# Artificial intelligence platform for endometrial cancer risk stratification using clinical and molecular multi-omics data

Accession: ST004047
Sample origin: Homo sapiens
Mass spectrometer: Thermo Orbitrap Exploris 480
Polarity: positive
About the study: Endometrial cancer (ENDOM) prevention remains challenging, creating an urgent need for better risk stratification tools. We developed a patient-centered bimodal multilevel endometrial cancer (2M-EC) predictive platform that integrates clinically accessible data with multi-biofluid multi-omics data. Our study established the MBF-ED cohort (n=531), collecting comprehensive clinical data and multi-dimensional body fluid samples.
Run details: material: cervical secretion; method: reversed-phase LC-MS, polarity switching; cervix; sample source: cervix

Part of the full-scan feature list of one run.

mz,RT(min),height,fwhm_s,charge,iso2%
289.285,9.80,3.9e5,5,-,-
266.245,9.80,3.3e5,4,-,-
653.441,9.81,2.7e6,3,-,-
816.575,9.81,2.1e6,9,1,-
268.264,9.81,1.6e6,3,-,-
811.664,9.81,1.3e6,13,-,-
250.257,9.81,1.2e6,5,-,-
296.295,9.81,1.1e6,3,-,-
501.349,9.81,1.0e6,3,-,-
184.170,9.81,5.0e5,3,-,-
302.269,9.81,4.9e5,10,-,-
275.269,9.81,4.9e5,14,-,-
788.698,9.81,4.5e5,3,-,-
332.331,9.81,3.4e5,8,-,-
303.305,9.82,4.3e6,4,-,-
240.233,9.82,1.6e6,3,-,-
254.248,9.82,1.5e6,3,-,-
226.217,9.82,1.3e6,3,-,-
212.201,9.82,1.1e6,3,-,-
198.185,9.82,7.2e5,3,-,-
102.124,9.83,2.4e6,8,-,-
101.120,9.83,2.4e6,77,-,-
848.718,9.83,1.8e6,5,1,-
376.319,9.83,4.7e5,3,-,-
398.363,9.84,3.4e6,3,1,-
603.535,9.84,1.2e6,9,1,-
268.300,9.84,8.8e5,3,-,-
611.539,9.84,6.6e5,5,-,-
128.143,9.84,4.3e5,16,-,-
752.559,9.85,2.8e6,5,1,15
88.076,9.85,2.7e6,62,-,-
744.553,9.85,2.4e6,9,1,-
806.709,9.85,1.3e6,8,1,-
778.576,9.85,6.8e5,9,1,-
421.379,9.85,6.0e5,9,-,-
116.112,9.85,5.1e5,11,-,-
116.112,9.85,4.8e5,8,-,-
718.537,9.86,2.0e6,5,1,-
132.133,9.86,1.7e6,11,-,-
577.518,9.87,1.5e6,5,1,-
600.468,9.87,4.5e5,32,-,-
748.657,9.87,3.9e5,5,-,-
263.238,9.87,3.8e5,7,-,-
268.999,9.87,3.5e5,5,-,-
380.352,9.89,1.4e6,3,-,-
126.128,9.89,8.0e5,19,-,-
551.514,9.89,6.5e5,7,-,-
279.232,9.89,3.5e5,3,-,-
435.395,9.90,3.1e6,4,1,-
790.714,9.90,2.2e6,3,-,-
718.574,9.90,1.2e6,8,1,-
826.595,9.90,7.1e5,9,-,-
835.603,9.90,4.9e5,6,-,-
658.510,9.90,4.4e5,7,-,-
494.566,9.90,3.6e5,5,-,-
284.295,9.91,3.5e6,3,1,-
560.503,9.91,8.9e5,7,-,-
475.297,9.91,6.1e5,4,-,-
266.244,9.91,5.5e5,6,-,-
264.273,9.92,7.6e5,17,-,-
664.458,9.92,5.8e5,5,-,-
289.285,9.92,5.6e5,5,-,-
407.386,9.92,5.5e5,4,-,-
422.399,9.92,5.2e5,3,-,-
296.259,9.92,4.0e5,18,-,-
769.554,9.92,3.9e5,7,-,-
84.621,9.93,3.0e6,7,-,-
818.639,9.93,2.5e6,7,1,-
84.733,9.93,9.2e5,6,-,-
776.576,9.93,7.7e5,16,-,-
891.714,9.93,6.1e5,9,-,-
173.165,9.93,4.3e5,17,-,-
814.622,9.94,1.5e6,7,-,-
854.569,9.94,1.5e6,3,-,-
684.203,9.94,1.4e6,4,1,54
469.368,9.94,8.7e5,5,-,-
679.447,9.94,6.5e5,3,-,-
75.056,9.95,3.6e6,5,-,-
102.123,9.95,2.3e6,5,-,-
803.598,9.95,4.7e5,4,-,-
798.539,9.96,1.3e6,7,1,-
760.675,9.96,8.7e5,8,-,-
114.091,9.96,5.8e5,37,-,-
796.551,9.96,4.8e5,4,-,-
134.100,9.96,3.7e5,21,-,-
354.373,9.97,2.4e6,3,-,-
877.699,9.97,1.1e6,9,1,-
782.607,9.98,5.1e5,15,-,-
203.128,10.00,4.6e6,3,-,-
139.112,10.00,4.6e6,3,-,-
444.405,10.00,3.7e6,3,1,-
315.253,10.00,3.2e6,3,-,-
185.117,10.00,3.1e6,3,-,-
245.175,10.00,2.4e6,3,-,-
121.101,10.00,2.1e6,3,-,-
81.070,10.00,1.2e6,4,-,-
778.575,10.00,7.6e5,6,-,-
644.582,10.00,4.5e5,3,-,-
465.334,10.01,3.3e6,3,1,-
485.431,10.01,2.2e6,3,-,-
392.389,10.01,2.0e6,3,-,-
463.448,10.01,1.1e6,5,-,-
287.222,10.01,7.8e5,3,-,-
95.086,10.01,7.0e5,6,-,-
548.407,10.01,4.6e5,3,-,-
81.619,10.01,4.3e5,11,-,-
804.692,10.02,2.0e6,5,1,-
673.527,10.02,1.1e6,5,-,-
804.597,10.02,5.3e5,10,-,-
89.109,10.02,5.2e5,16,-,-
666.687,10.02,3.6e5,3,-,-
435.394,10.03,1.7e6,6,1,-
145.134,10.03,1.4e6,76,-,-
778.536,10.03,1.0e6,5,1,-
790.714,10.03,7.2e5,5,1,-
623.619,10.03,7.0e5,7,-,-
102.117,10.03,3.6e5,7,-,-
565.567,10.04,2.6e6,6,1,-
101.107,10.04,1.6e6,75,-,-
804.554,10.04,1.6e6,11,1,-
87.512,10.04,1.4e6,9,-,-
903.715,10.04,6.4e5,9,-,-
187.144,10.04,5.8e5,14,-,-
770.569,10.04,5.7e5,7,-,-
102.136,10.04,5.6e5,12,-,-
771.570,10.04,5.4e5,4,-,-
87.623,10.04,3.8e5,10,-,-
268.999,10.04,3.8e5,8,-,-
87.401,10.05,2.9e6,19,-,-
800.580,10.05,2.7e6,12,1,-
518.455,10.05,6.7e5,3,-,-
785.652,10.05,4.4e5,11,-,-
102.139,10.05,3.7e5,10,-,-
844.653,10.06,1.2e6,10,1,-
824.555,10.06,1.2e6,7,-,-
788.527,10.06,7.5e5,5,-,-
772.617,10.06,3.4e5,4,-,-
431.352,10.07,1.1e6,3,-,-
739.525,10.07,1.0e6,3,-,-
118.113,10.07,4.2e5,13,-,-
611.540,10.08,7.0e5,7,-,-
497.384,10.08,4.0e5,3,-,-
338.342,10.09,4.2e6,3,1,-
688.520,10.09,3.8e5,7,-,-
402.373,10.13,2.6e6,3,1,-
144.138,10.13,2.0e6,83,-,-
593.597,10.13,6.2e5,9,1,-
836.543,10.14,3.4e6,11,1,19
75.026,10.14,3.8e5,4,-,-
158.173,10.14,3.4e5,10,-,-
618.182,10.15,3.5e5,17,-,-
794.605,10.16,4.2e6,10,1,-
651.534,10.16,2.3e6,12,1,-
945.617,10.16,7.4e5,11,-,-
90.403,10.16,5.2e5,9,-,-
870.669,10.16,5.1e5,6,-,-
308.295,10.16,3.6e5,3,-,-
366.373,10.17,3.7e6,3,-,-
90.291,10.17,1.2e6,6,-,-
746.565,10.17,3.8e5,7,-,-
421.401,10.18,6.5e5,8,-,-
754.537,10.19,2.3e6,7,1,-
887.563,10.19,1.1e6,9,1,-
341.305,10.19,6.1e5,11,-,-
909.545,10.19,4.2e5,12,-,-
946.621,10.19,4.1e5,7,-,-
118.086,10.19,3.6e5,24,-,-
368.389,10.19,3.6e5,15,-,-
340.357,10.21,1.8e6,4,-,-
143.154,10.21,7.1e5,16,-,-
905.596,10.21,6.4e5,5,-,-
904.590,10.21,5.3e5,11,-,-
760.665,10.22,1.9e6,4,1,-
663.454,10.22,3.5e5,14,-,-
507.438,10.23,3.1e6,3,1,-
792.554,10.23,9.6e5,5,1,-
772.528,10.23,6.9e5,3,-,-
579.546,10.23,6.2e5,5,-,-
925.270,10.23,6.0e5,4,-,-
924.270,10.23,5.2e5,3,-,-
811.668,10.23,4.8e5,13,-,-
89.731,10.23,4.2e5,5,-,-
818.637,10.24,4.7e5,9,-,-
562.519,10.25,3.8e6,3,1,11
638.583,10.25,1.5e6,3,1,-
790.562,10.25,7.0e5,6,1,-
575.503,10.25,6.8e5,7,1,-
658.510,10.25,4.8e5,28,1,-
477.464,10.26,5.8e5,5,-,-
536.504,10.26,5.0e5,7,-,-
738.510,10.26,3.8e5,3,-,-
728.559,10.27,4.4e5,9,1,-
754.575,10.27,3.7e5,4,-,-
102.123,10.28,2.2e6,5,-,-
607.391,10.28,8.5e5,4,1,-
506.455,10.28,7.8e5,5,-,-
774.563,10.28,5.8e5,7,-,-
478.464,10.28,4.8e5,4,-,-
116.101,10.28,4.6e5,7,-,-
382.404,10.29,5.1e5,5,-,-
832.240,10.29,4.9e5,5,-,-
239.149,10.29,3.4e5,7,-,-
702.542,10.30,1.3e6,5,1,-
86.729,10.30,5.4e5,5,-,-
601.519,10.30,4.1e5,12,1,-
838.632,10.32,3.1e6,8,1,-
740.523,10.32,1.3e6,3,1,-
605.550,10.32,1.1e6,9,1,-
408.369,10.32,1.1e6,3,-,-
599.503,10.32,9.4e5,3,-,-
578.522,10.32,7.4e5,4,-,-
409.310,10.32,5.1e5,3,-,-
776.573,10.32,4.8e5,7,-,-
809.653,10.33,7.1e5,13,1,-
368.389,10.33,7.1e5,3,-,-
394.404,10.33,6.3e5,3,-,-
337.274,10.33,4.7e5,5,-,-
859.604,10.33,4.5e5,9,-,-
354.373,10.33,4.4e5,6,-,-
835.599,10.33,3.8e5,11,-,-
790.535,10.34,3.4e6,3,1,-
649.519,10.34,1.6e6,3,1,-
822.637,10.34,1.2e6,10,1,-
603.535,10.34,1.2e6,13,1,-
705.527,10.34,5.6e5,5,-,-
623.503,10.35,3.9e6,3,1,13
116.112,10.35,5.8e5,29,-,-
256.264,10.35,4.5e5,34,-,-
477.428,10.36,9.3e5,3,-,-
838.557,10.36,7.5e5,15,1,-
704.521,10.36,7.0e5,5,-,-
592.470,10.36,7.0e5,11,1,-
522.597,10.36,4.6e5,15,-,-
283.283,10.36,3.8e5,8,-,-
537.535,10.37,3.7e6,5,1,9
595.588,10.37,9.7e5,4,1,-
820.525,10.37,6.0e5,10,-,-
84.062,10.37,5.6e5,14,-,-
114.091,10.37,4.8e5,23,-,-
638.656,10.37,4.4e5,4,-,-
86.953,10.38,2.0e6,7,-,-
768.552,10.38,1.2e6,7,1,-
858.600,10.38,7.5e5,9,-,-
804.551,10.38,6.7e5,7,-,-
848.653,10.38,5.5e5,6,-,-
383.444,10.38,4.8e5,35,-,-
841.625,10.38,4.0e5,6,-,-
92.510,10.38,3.4e5,3,-,-
828.551,10.39,9.8e5,7,-,-
87.064,10.39,9.0e5,7,-,-
923.684,10.39,7.7e5,6,-,-
644.494,10.39,6.9e5,6,-,-
116.112,10.39,5.4e5,17,-,-
718.574,10.39,3.7e5,7,-,-
491.443,10.40,2.0e6,3,1,-
864.620,10.40,1.3e6,6,1,-
586.437,10.40,1.1e6,3,-,-
687.558,10.40,9.7e5,3,-,-
89.842,10.40,3.7e5,4,-,-
132.135,10.41,4.0e6,15,-,-
89.619,10.41,2.9e6,7,-,-
536.165,10.41,1.6e6,3,1,-
89.731,10.41,1.6e6,7,-,-
844.526,10.41,1.2e6,4,1,-
848.615,10.41,8.6e5,3,-,-
88.108,10.41,4.5e5,10,-,-
688.523,10.41,3.8e5,5,-,-
805.554,10.41,3.7e5,5,-,-
653.549,10.43,5.6e5,11,-,-
482.405,10.43,4.8e5,35,-,-
102.143,10.43,3.4e5,15,-,-
722.511,10.44,1.7e6,5,1,-
716.639,10.44,8.9e5,3,1,-
731.606,10.44,8.1e5,15,1,-
556.442,10.44,4.3e5,27,-,-
796.621,10.46,3.8e6,11,-,-
132.135,10.46,3.6e6,3,-,-
102.123,10.46,2.4e6,8,-,-
76.039,10.46,2.1e6,24,-,-
774.599,10.46,1.1e6,12,1,-
822.597,10.46,6.7e5,6,-,-
396.420,10.46,3.4e5,5,-,-
628.538,10.47,1.6e6,10,-,-
577.519,10.47,1.0e6,7,1,-
422.378,10.47,8.1e5,7,-,-
435.380,10.47,7.6e5,3,-,-
870.596,10.47,4.3e5,9,-,-
122.096,10.47,4.2e5,27,-,-
812.544,10.48,4.4e6,9,1,-
629.549,10.48,2.0e6,6,1,-
215.176,10.48,9.1e5,87,-,-
745.593,10.48,9.0e5,11,1,-
201.160,10.48,6.8e5,25,-,-
676.634,10.48,5.7e5,11,-,-
429.373,10.48,5.0e5,6,-,-
341.305,10.48,3.6e5,5,-,-
792.551,10.48,3.3e5,4,-,-
520.509,10.49,2.2e6,3,1,-
844.613,10.49,1.5e6,4,1,-
920.678,10.49,6.7e5,3,-,-
757.621,10.49,4.5e5,14,-,-
675.543,10.50,1.9e6,7,-,-
862.624,10.50,1.8e6,3,1,-
625.519,10.50,1.7e6,5,1,-
479.443,10.50,1.3e6,3,-,-
173.165,10.50,3.9e5,19,-,-
782.521,10.50,3.8e5,4,-,-
766.537,10.51,3.5e6,5,1,-
744.590,10.51,1.8e6,10,-,-
132.135,10.53,3.6e6,5,-,-
774.543,10.53,3.2e6,5,1,-
599.503,10.53,2.3e6,5,1,-
797.624,10.53,2.0e6,11,1,-
764.560,10.53,1.0e6,6,-,-
814.550,10.53,6.7e5,11,-,-
836.608,10.53,5.5e5,12,-,-
727.574,10.53,4.0e5,7,-,-
302.269,10.53,3.8e5,5,-,-
337.274,10.54,8.9e5,6,-,-
676.547,10.54,8.1e5,8,-,-
607.509,10.55,2.1e6,4,1,-
385.274,10.55,1.4e6,5,-,-
364.261,10.55,9.6e5,4,-,-
83.170,10.55,7.8e5,3,-,-
266.244,10.55,6.7e5,13,-,-
508.282,10.55,5.6e5,3,-,-
83.282,10.55,3.7e5,3,-,-
834.600,10.57,4.1e6,9,1,-
793.593,10.57,9.2e5,9,-,-
867.642,10.57,9.1e5,11,-,-
144.175,10.58,1.8e6,58,-,-
770.568,10.58,1.5e6,11,1,-
866.638,10.58,9.7e5,11,-,-
89.955,10.58,7.6e5,4,-,-
718.536,10.58,4.7e5,5,-,-
89.843,10.59,1.5e6,5,-,-
758.221,10.59,9.9e5,3,-,-
816.589,10.59,8.8e5,3,-,-
760.219,10.59,4.6e5,3,-,-
128.143,10.59,4.0e5,43,-,-
306.307,10.59,3.7e5,5,-,-
102.123,10.60,3.5e6,7,-,-
744.554,10.60,2.8e6,7,1,22
782.663,10.60,9.5e5,5,-,-
87.176,10.60,6.4e5,8,-,-
115.131,10.60,4.9e5,7,-,-
158.173,10.60,4.8e5,20,-,-
820.526,10.61,1.2e6,6,1,-
899.685,10.62,1.6e6,6,1,-
134.145,10.62,9.8e5,14,-,-
115.123,10.62,9.1e5,36,-,-
102.113,10.62,5.8e5,14,-,-
157.170,10.64,2.6e6,74,-,-
160.170,10.64,8.3e5,23,-,-
913.700,10.64,7.6e5,7,1,-
605.550,10.64,6.0e5,7,-,-
102.089,10.64,4.9e5,5,-,-
767.578,10.64,3.8e5,7,-,-
718.574,10.64,3.4e5,9,-,-
86.953,10.65,4.5e6,9,-,-
790.574,10.65,4.1e6,9,1,-
102.132,10.65,3.5e6,9,-,-
144.138,10.65,2.9e6,21,-,-
87.064,10.65,2.2e6,9,-,-
159.157,10.66,4.5e6,35,-,-
147.157,10.66,4.5e6,23,-,-
840.622,10.66,4.4e6,9,1,28
103.125,10.66,3.0e6,26,-,-
104.135,10.66,1.4e6,19,-,-
623.504,10.66,1.2e6,6,1,-
133.145,10.66,1.0e6,20,-,-
429.373,10.66,8.3e5,4,-,-
102.142,10.66,6.6e5,11,-,-
115.136,10.67,2.1e6,16,-,-
130.159,10.67,1.8e6,36,-,-
172.170,10.67,7.4e5,9,-,-
101.108,10.68,2.3e6,30,-,-
770.608,10.68,4.6e5,5,-,-
114.128,10.69,4.3e6,17,-,-
101.120,10.69,4.2e6,17,-,-
98.097,10.69,1.8e6,19,-,-
766.575,10.69,1.2e6,12,1,-
118.130,10.69,9.4e5,14,-,-
126.128,10.69,8.6e5,15,-,-
750.543,10.69,7.9e5,5,-,-
134.100,10.69,6.6e5,21,-,-
742.538,10.70,2.8e6,5,1,-
601.519,10.70,1.8e6,5,1,-
800.590,10.70,1.3e6,4,-,-
103.135,10.70,7.8e5,9,-,-
772.621,10.70,5.9e5,5,-,-
651.534,10.70,5.0e5,10,-,-
119.120,10.71,1.6e6,13,-,-
870.596,10.71,1.0e6,4,-,-
74.097,10.72,4.1e6,10,-,-
117.139,10.72,4.0e6,13,-,-
117.102,10.72,2.1e6,21,-,-
87.092,10.72,1.3e6,12,-,-
275.270,10.72,1.2e6,9,-,-
105.110,10.72,1.1e6,18,-,-
